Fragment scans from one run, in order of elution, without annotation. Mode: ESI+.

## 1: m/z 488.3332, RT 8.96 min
191.0725 155
198.9483 178
200.9515 320
217.9415 89
226.8087 111
227.0779 70
235.1289 155
324.2401 168
378.3302 67
409.3193 73
421.3650 82
428.9606 149
445.2494 92
451.4608 168
455.1895 216
465.2223 70
470.4221 108
480.8124 111
485.7826 86
486.4012 130
486.4978 190
488.3347 999

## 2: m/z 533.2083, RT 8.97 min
158.9630 130
168.0769 146
174.1240 123
226.9586 121
233.1131 90
235.1259 111
260.8891 97
262.9164 93
329.1646 165
329.2426 999
330.2487 132
330.2828 104
332.8651 97
343.2605 81
353.2918 79
399.2039 81
465.1965 109
467.8315 88
473.3009 153
473.3922 127
531.2324 88
531.3242 104

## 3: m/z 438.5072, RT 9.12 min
106.9673 27
117.0711 76
186.2203 60
187.2238 47
214.2466 49
242.2790 63
243.2816 42
251.1479 38
301.2090 38
304.1173 27
372.1611 48
373.1676 32
379.2511 63
381.1447 39
422.2263 60
436.7477 15
438.5014 999

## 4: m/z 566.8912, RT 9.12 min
107.0847 92
132.0848 87
145.0960 84
151.1583 106
157.1012 84
158.9652 475
173.1401 100
175.1508 84
211.1521 97
217.1514 84
224.1425 87
226.9518 999
227.9545 92
228.9471 83
260.1560 86
263.1821 83
269.1954 205
273.2234 127
276.1721 95
281.2321 118
312.2470 86
476.3541 92

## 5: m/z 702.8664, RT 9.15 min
158.9618 134
184.0782 72
226.9515 999
227.9482 76
294.9434 235
304.9196 90
319.1919 73
336.9250 70
337.1771 80
360.3232 234
361.3278 383
362.3295 209
362.9247 435
363.2823 87
364.3018 70
430.9081 79
474.9510 86
573.3298 82
613.3088 90
636.5696 90
700.3967 66
700.5864 66

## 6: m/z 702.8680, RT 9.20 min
158.9670 254
175.9536 118
216.9186 102
220.9364 164
226.9495 999
294.9479 141
311.2073 114
343.9129 95
362.9301 606
367.2177 114
378.9144 120
393.3021 118
397.3843 129
413.2741 91
414.2902 145
430.9254 91
434.8703 98
438.5092 166
439.5016 95
503.3562 89
608.8506 91
614.3087 141

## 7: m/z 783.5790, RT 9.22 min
171.0050 43
184.0740 172
185.0764 46
200.9556 49
226.9516 73
239.9567 41
245.1420 42
311.9419 45
354.8907 40
378.9032 42
390.3387 45
392.3189 42
393.2458 50
393.2982 999
393.3748 41
394.3036 259
413.2662 645
414.2732 137
415.2748 89

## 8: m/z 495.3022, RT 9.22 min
104.1053 131
158.9635 377
174.9521 102
176.1519 124
200.9547 104
220.9426 104
222.9231 120
226.9523 174
291.0694 96
294.2800 122
301.1372 122
353.0747 72
381.2933 91
393.2813 81
423.0251 61
426.7992 72
429.1789 87
431.0321 98
492.9585 124
493.1902 107
493.3614 63
495.2972 999

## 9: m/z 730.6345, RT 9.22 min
158.9569 127
184.0733 95
227.9460 64
235.1258 61
281.1660 68
284.2545 78
294.9563 103
320.8731 117
336.9315 78
353.9166 71
361.3307 94
388.8617 63
389.8434 87
393.2979 999
394.3006 242
394.6995 64
395.3058 117
416.8750 78
420.8870 68
430.9119 66
524.8162 71
625.8661 61

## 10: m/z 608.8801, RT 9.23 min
158.9612 184
184.8923 83
200.9542 999
201.9573 184
226.9516 136
228.9620 98
237.1105 85
249.1718 88
268.9468 119
271.0801 83
293.2055 108
320.8909 104
329.2512 111
336.9272 302
352.1965 111
366.2577 106
394.3042 85
421.2339 150
483.3773 102
487.3057 98
495.2898 85
496.3046 117

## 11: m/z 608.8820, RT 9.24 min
135.0044 158
200.9529 999
201.9517 140
226.9527 440
250.8741 177
259.9125 136
266.8988 140
291.9458 152
294.9425 177
310.9338 258
331.2981 180
336.9290 329
352.9175 164
362.9281 136
378.9023 140
393.2844 136
404.9210 276
412.2352 211
439.5061 133
481.3576 164
579.5041 146
606.9227 226

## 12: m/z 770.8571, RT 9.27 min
150.1308 106
158.9670 85
184.0737 420
200.9602 155
226.9536 999
294.9374 126
298.9239 103
307.9894 81
362.9280 955
364.9104 87
413.2621 81
414.2702 83
430.9213 258
431.8958 97
435.2565 108
484.1999 87
488.8926 87
498.8998 172
499.8931 106
700.3348 87
700.3821 99
768.5757 85

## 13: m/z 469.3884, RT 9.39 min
107.9683 133
129.9848 181
155.1586 181
197.9766 171
200.9520 999
226.9517 215
259.1308 144
264.9261 157
265.9313 137
265.9634 198
266.9643 198
298.2470 130
335.1750 147
336.9262 219
357.2609 161
378.9231 133
395.1984 205
401.2309 147
431.3757 229
466.5200 127
467.2554 123
469.3891 800

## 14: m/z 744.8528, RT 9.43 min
158.9663 213
200.9554 307
201.9518 132
226.9529 142
237.1167 125
243.9501 118
265.9667 109
270.9786 102
333.9602 149
336.9308 999
337.1670 130
337.9275 132
340.3023 182
362.9314 196
368.3326 170
379.9151 116
404.9128 168
405.9241 142
444.8631 106
470.9315 106
472.8958 113
607.4135 135

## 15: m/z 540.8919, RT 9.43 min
129.9847 78
135.0059 107
158.9624 126
173.0751 94
174.9469 104
197.9754 85
200.9536 999
201.9547 78
226.9610 177
270.9818 85
297.0793 97
306.1414 92
320.8661 82
332.9159 66
401.0032 63
407.3086 54
437.1981 83
457.2852 66
475.4468 63
493.2900 63
538.4537 75
539.3407 100

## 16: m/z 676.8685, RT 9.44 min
137.0136 165
158.9671 200
174.9365 184
200.9521 314
200.9775 152
226.9519 352
241.1917 142
265.9755 372
294.9417 259
336.9269 944
337.1125 145
338.0998 155
404.9113 999
405.9303 181
430.9069 181
457.3366 149
472.9004 485
474.9049 145
498.9022 149
583.8729 165
634.3945 155
675.3565 217

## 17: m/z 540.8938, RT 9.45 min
133.9812 80
135.0037 169
158.9604 209
200.9512 999
201.9464 68
226.9573 182
237.1138 49
265.9604 84
266.9675 85
270.9867 116
274.1824 133
310.9202 44
321.1623 84
331.1429 68
379.9232 82
399.1247 66
405.2350 97
409.2351 78
441.3361 72
506.5145 80
538.5927 49
539.3458 68

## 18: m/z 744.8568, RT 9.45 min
158.9696 109
200.9527 511
215.1011 125
219.1509 146
226.9516 236
259.9162 100
268.9384 129
294.9293 119
336.9288 999
362.9255 121
378.9167 98
389.2939 107
401.9327 105
404.9200 148
405.8442 117
406.3576 96
438.9229 107
447.9123 129
472.9058 295
540.8906 105
647.8994 105
676.5466 105

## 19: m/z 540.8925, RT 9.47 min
148.0018 168
173.0802 158
200.9532 999
201.9489 177
226.9568 283
255.0872 143
268.9413 198
282.2849 143
298.2809 107
310.9264 137
321.8719 119
325.2262 165
336.9368 158
350.2159 131
387.2463 149
437.2061 113
445.3372 128
481.2180 186
502.3658 140
537.3087 122
538.6057 177
539.2742 161

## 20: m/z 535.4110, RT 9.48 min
158.9744 119
175.0495 121
191.0669 182
193.0776 144
208.1068 177
226.9507 403
235.2050 108
242.9159 157
265.9616 146
283.9827 135
310.9232 108
313.3000 102
362.9340 144
363.9455 138
364.1885 155
369.8733 108
467.2459 160
470.3225 157
471.0911 135
519.1416 132
533.4222 201
535.4105 999

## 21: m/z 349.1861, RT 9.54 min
136.1089 129
196.9798 87
230.1176 87
232.0569 98
276.2093 105
304.1980 149
326.2788 40
349.1858 999

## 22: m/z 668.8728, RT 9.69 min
158.9648 147
200.9547 123
226.9500 999
243.9500 139
249.1580 131
259.9095 153
294.9460 214
310.9163 129
326.8973 123
362.9240 241
420.8849 212
423.3034 123
430.9167 383
491.9339 147
492.8612 155
498.9030 142
531.2230 147
533.2662 131
554.8879 123
566.8847 147
608.8857 126
642.8323 129

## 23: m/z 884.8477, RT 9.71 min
158.9637 139
200.9520 68
226.9541 216
336.9440 76
362.9304 103
366.9093 65
375.2589 65
404.9146 103
430.9146 65
432.9431 61
442.3187 65
446.8843 71
466.2401 65
466.5333 999
467.5370 310
468.5450 223
473.8035 77
498.9036 66
541.8839 65
608.8857 82
718.8550 110
744.8231 70

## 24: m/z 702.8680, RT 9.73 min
134.9965 58
158.9641 143
226.9529 999
229.0740 48
294.9397 174
296.8733 46
296.9350 42
334.9486 43
362.9286 185
363.9309 67
364.9281 58
387.1562 51
401.3457 44
430.9188 234
431.8380 42
434.8124 42
466.5485 43
484.8352 44
557.8544 42
570.8889 44
614.3141 48
699.5082 44

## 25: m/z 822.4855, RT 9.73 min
184.0746 124
226.9514 537
255.9750 162
265.9632 134
281.9329 127
336.9307 154
352.9026 132
363.9455 112
405.1102 139
430.9148 171
440.8673 144
441.2978 114
443.9230 124
498.9014 166
612.8598 124
639.0034 132
669.2200 124
685.4522 122
719.8663 132
760.5381 184
814.2393 114
822.4883 999

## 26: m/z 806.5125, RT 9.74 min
158.9654 444
226.9520 663
227.9609 224
241.1635 245
265.9557 270
362.9234 477
413.2662 220
430.9209 750
448.3282 253
466.5437 220
469.9470 236
498.9281 211
531.3375 216
537.9194 220
623.5195 249
634.8788 257
634.8864 328
722.8221 216
740.5164 249
745.5031 220
747.5245 274
806.5086 999

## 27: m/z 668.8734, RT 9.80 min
107.9639 148
158.9632 182
226.9520 999
242.9235 174
243.9467 336
249.1590 128
294.9571 179
354.1747 171
362.9298 658
394.8849 137
430.9159 438
430.9697 137
447.9151 140
464.9513 159
467.5726 131
492.1674 131
498.8984 413
524.8567 134
530.9977 137
535.8884 154
566.9012 142
635.8426 131

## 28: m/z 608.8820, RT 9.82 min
174.0846 171
200.9537 999
210.1243 207
215.2528 165
226.8807 134
226.9548 630
265.9643 210
270.3238 137
270.9736 266
336.9311 870
338.9326 157
364.9260 160
380.4196 162
401.9244 134
404.9164 501
419.2678 140
447.9073 143
521.1208 143
540.4089 148
543.3275 131
544.8687 145
545.2729 151

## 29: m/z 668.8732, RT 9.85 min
90.9749 114
158.9635 298
200.9566 147
226.9493 999
228.9533 157
249.1650 144
327.1595 142
362.9275 298
366.9066 117
396.8843 239
404.9134 124
427.2672 129
430.9173 253
431.9325 114
432.9133 129
448.9338 119
461.9048 117
465.2253 124
498.8970 119
566.8915 211
634.8555 127
634.8940 181

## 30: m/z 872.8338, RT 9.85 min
158.9604 174
226.9495 999
227.9456 148
294.9335 154
379.8987 201
401.9355 158
434.1730 218
441.3002 168
454.2549 225
455.3061 215
456.2932 158
498.9061 295
514.8976 151
568.2521 208
598.8494 228
605.8878 168
667.8555 255
668.8279 208
672.8588 151
770.0817 151
813.5284 158
870.6655 181

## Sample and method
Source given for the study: Scleractinia
Mass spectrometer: maXis
Preparation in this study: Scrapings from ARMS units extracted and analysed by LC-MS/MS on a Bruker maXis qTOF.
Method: maXis qTOF LC-MS
Material: ARMS unit scrapings
Setting: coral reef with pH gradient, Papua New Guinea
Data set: Papua New Guinea pH gradient ARMS
